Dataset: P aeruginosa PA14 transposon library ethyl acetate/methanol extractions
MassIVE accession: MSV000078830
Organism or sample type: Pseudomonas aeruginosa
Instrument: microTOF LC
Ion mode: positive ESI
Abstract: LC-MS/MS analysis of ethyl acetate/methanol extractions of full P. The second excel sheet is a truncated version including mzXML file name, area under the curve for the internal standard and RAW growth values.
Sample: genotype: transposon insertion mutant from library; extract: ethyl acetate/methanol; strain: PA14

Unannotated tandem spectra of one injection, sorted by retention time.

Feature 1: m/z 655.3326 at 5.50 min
69.082 3
129.060 3
146.036 2
147.051 4
148.046 2
149.040 2
218.132 2
255.158 2
263.120 3
281.108 2
337.340 3
429.100 3
475.779 6
505.052 2
512.398 3
651.807 2
653.410 6
655.331 100

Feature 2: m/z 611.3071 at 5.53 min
151.031 2
192.074 2
291.103 2
303.100 2
310.187 2
315.158 2
323.060 2
323.140 3
329.114 2
354.362 2
381.189 3
410.194 3
427.175 2
445.239 2
607.833 2
609.242 1
609.378 2
611.305 100

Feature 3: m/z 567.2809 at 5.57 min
263.048 3
282.146 2
288.120 2
294.309 2
300.188 2
434.199 2
443.305 2
446.195 2
565.376 5
567.281 100

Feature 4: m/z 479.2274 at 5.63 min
137.140 5
171.073 6
201.009 6
263.130 6
331.140 6
381.275 7
404.187 6
479.228 100

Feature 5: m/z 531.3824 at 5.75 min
83.082 18
95.027 11
97.063 9
107.087 27
111.115 13
120.083 9
125.094 11
135.117 15
139.148 11
153.130 100
154.129 13
161.139 7
163.151 87
171.137 34
172.155 13
181.159 86
199.171 25
531.385 25

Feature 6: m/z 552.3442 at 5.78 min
85.034 24
153.130 25
163.150 20
169.052 40
171.139 43
187.058 22
198.086 26
211.134 77
239.155 23
245.033 19
286.186 19
315.152 17
357.190 100
385.220 33
409.294 96
410.293 24
437.212 18
443.271 17

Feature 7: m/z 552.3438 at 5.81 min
153.127 9
187.057 16
203.031 8
203.102 11
211.129 64
239.160 21
263.048 12
273.140 8
287.116 19
291.147 8
305.123 14
313.132 9
317.124 12
327.105 10
357.192 41
385.213 19
409.290 100
443.275 11

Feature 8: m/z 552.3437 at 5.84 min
153.137 17
154.133 19
182.161 19
184.076 16
185.019 20
185.115 19
187.054 25
199.170 24
211.131 53
221.126 27
233.113 17
235.191 24
334.991 17
357.189 63
385.220 50
409.297 100
410.292 33
461.269 20

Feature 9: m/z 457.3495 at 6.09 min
95.083 8
151.023 6
163.124 8
226.083 6
440.318 5
449.771 12
457.348 100

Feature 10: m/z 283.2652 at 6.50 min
83.088 26
88.076 13
104.054 18
115.052 11
144.951 12
146.058 26
174.054 23
175.063 43
177.077 18
186.056 100
188.066 18
189.081 16
200.081 15
203.092 11
207.898 11
216.102 14
226.110 11
243.145 12

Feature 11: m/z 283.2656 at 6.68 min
123.077 23
130.069 22
146.067 31
172.067 26
174.045 28
175.070 41
186.055 100
188.067 68
198.092 37
201.082 14
202.077 42
226.102 17
278.103 36

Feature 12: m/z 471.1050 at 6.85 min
116.052 27
128.149 12
172.115 100
173.126 16
208.080 9
243.951 12
286.017 13
287.924 10
293.128 7
350.233 7
353.222 9
368.355 10
467.431 7
468.474 5
469.334 6
471.108 12

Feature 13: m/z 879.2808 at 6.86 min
116.051 18
172.117 38
173.120 7
174.105 4
210.092 4
285.022 3
286.041 10
287.060 4
288.037 4
288.216 4
429.337 4
471.101 100
472.105 25
473.104 81
474.105 9
515.316 3
517.329 5
577.512 4

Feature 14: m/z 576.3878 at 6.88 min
124.083 4
172.067 4
243.136 7
252.133 5
286.175 5
288.211 7
359.939 6
391.222 6
399.256 5
412.301 4
414.400 5
532.429 4
535.390 5
537.346 5
573.269 4
573.411 6
574.164 8
576.385 100

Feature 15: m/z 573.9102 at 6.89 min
89.060 48
109.101 66
177.112 100
210.111 86
221.145 77
251.202 57
264.186 59
281.033 61
288.195 48
399.192 70
407.282 48
426.714 57
467.363 64
471.963 61
481.254 61
533.380 50
571.601 52

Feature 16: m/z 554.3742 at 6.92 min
127.076 5
138.128 5
144.079 5
177.112 4
244.141 4
268.159 4
271.321 4
310.210 4
333.186 4
339.193 5
375.202 5
375.313 4
409.292 4
419.229 5
421.516 5
456.323 4
552.651 4
554.379 100

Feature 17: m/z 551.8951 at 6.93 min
188.102 100
221.136 97
273.161 71
288.196 74
361.222 94
377.267 61
389.384 77
503.192 77
507.333 77
509.388 71

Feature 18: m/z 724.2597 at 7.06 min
241.202 5
292.998 4
333.030 4
359.046 11
367.080 4
401.071 6
415.107 6
433.106 4
549.209 4
627.174 11
667.203 14
669.207 7
683.233 100
684.238 25
685.236 37
686.236 15
701.231 4
702.256 4

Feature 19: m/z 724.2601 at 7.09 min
241.199 4
333.034 7
335.038 5
351.052 4
359.048 12
360.058 4
361.047 4
415.105 6
629.181 4
667.208 14
668.201 7
669.205 7
670.209 6
683.234 100
684.238 28
685.231 54
685.437 9
686.236 11

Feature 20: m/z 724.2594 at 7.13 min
241.207 3
279.122 4
333.038 4
359.046 8
399.081 8
415.112 5
627.179 4
667.206 13
669.211 6
683.237 100
684.241 30
685.234 34
686.242 12

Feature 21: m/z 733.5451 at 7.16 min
129.989 8
135.125 7
146.923 8
180.077 9
184.082 12
215.963 8
260.167 33
261.181 8
293.206 8
314.220 9
345.254 9
375.215 10
393.297 20
480.226 9
597.319 8
633.526 9
667.337 10
733.547 100

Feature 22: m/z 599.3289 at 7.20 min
126.065 5
210.083 5
260.164 24
261.169 9
270.156 9
272.171 8
285.195 5
286.202 10
303.955 6
314.140 5
316.188 5
336.299 5
428.190 6
514.117 5
524.342 5
597.423 5
597.583 5
599.326 100

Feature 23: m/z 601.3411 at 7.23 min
149.133 3
219.178 3
260.165 5
261.176 5
262.175 3
264.082 3
276.171 4
302.168 3
329.120 2
348.375 3
429.245 4
482.350 2
584.365 3
590.529 4
598.908 6
599.320 16
599.594 4
601.340 100

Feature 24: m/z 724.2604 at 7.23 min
213.198 5
261.169 6
286.186 6
288.202 5
333.046 5
415.112 8
578.478 7
627.189 7
667.202 11
668.201 9
669.183 8
670.038 5
683.232 100
684.239 40
685.228 40
685.434 47
686.222 8
686.430 9

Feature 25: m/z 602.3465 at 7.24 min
169.128 13
225.125 9
277.136 17
287.190 15
340.356 12
412.210 14
473.404 9
496.294 13
598.169 9
599.323 30
599.548 9
600.326 15
602.341 100

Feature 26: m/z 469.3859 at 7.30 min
116.053 21
151.070 11
172.114 25
174.114 7
202.086 8
217.201 9
287.287 7
305.323 7
338.817 10
348.352 8
450.378 6
466.262 7
467.326 4
469.385 100

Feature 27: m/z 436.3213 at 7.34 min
95.084 2
193.030 2
251.871 2
266.836 2
311.009 2
318.791 2
364.271 2
380.261 10
406.275 2
420.290 3
421.292 2
421.981 1
433.219 2
433.365 3
436.323 100

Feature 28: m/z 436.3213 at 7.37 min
269.089 7
380.263 11
407.296 5
416.415 5
423.285 7
436.324 100

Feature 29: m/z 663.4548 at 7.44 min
147.116 6
148.122 3
327.072 9
363.165 6
383.140 30
384.139 9
439.204 56
440.211 13
463.332 4
495.263 100
496.265 26
497.269 9
551.327 69
552.330 19
553.336 8
607.392 24
608.384 9
609.387 3

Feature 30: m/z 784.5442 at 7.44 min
121.091 5
122.099 100
123.094 26
124.089 13
125.093 10
260.170 4
384.142 3
419.344 4
439.196 6
440.207 3
495.275 12
496.284 10
497.286 8
551.318 9
552.325 3
607.384 10
608.392 3
700.450 4

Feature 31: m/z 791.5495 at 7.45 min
124.085 16
129.103 100
130.159 77
131.163 18
417.336 6
427.265 13
461.290 7
495.249 13
496.283 7
553.337 10
607.374 7
608.395 14
685.433 15
686.425 4
702.510 9
787.588 6

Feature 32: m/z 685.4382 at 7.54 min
157.084 1
204.916 1
218.944 1
228.237 1
383.174 1
439.212 1
440.209 1
441.218 1
492.233 1
495.264 1
552.361 1
608.412 1
610.608 1
672.754 1
679.732 1
681.745 1
683.743 1
685.445 100

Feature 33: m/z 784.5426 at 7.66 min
119.122 9
122.099 100
123.098 17
124.094 11
172.126 6
217.116 7
243.077 9
286.176 10
453.299 10
495.267 11
551.318 7
552.344 8
607.456 7
650.581 7
663.481 6
685.445 6
781.648 7

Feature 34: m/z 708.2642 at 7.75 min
315.055 7
317.036 12
333.043 9
383.085 7
385.079 6
417.123 6
433.117 10
477.153 6
635.170 5
651.206 19
652.211 5
653.207 8
667.238 100
668.245 34
669.238 45
670.232 24
687.243 6
708.263 5

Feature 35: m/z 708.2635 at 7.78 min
279.115 9
299.024 12
333.025 8
383.086 12
399.107 8
415.109 16
416.102 8
433.114 22
435.115 16
477.159 9
531.602 8
651.205 20
652.210 9
667.231 100
668.233 46
669.232 67
670.220 15
685.237 14

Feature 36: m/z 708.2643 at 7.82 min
299.036 11
301.025 9
317.039 14
318.047 11
333.028 17
383.085 11
384.103 10
399.065 9
433.121 13
564.758 9
651.200 19
653.193 15
667.231 100
668.241 48
669.226 58
670.236 11
671.199 9
687.256 11

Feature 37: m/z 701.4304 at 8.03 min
129.103 5
244.139 7
257.115 6
258.159 6
315.122 8
331.336 9
527.233 6
567.354 7
589.551 7
646.389 5
697.518 6
701.427 100
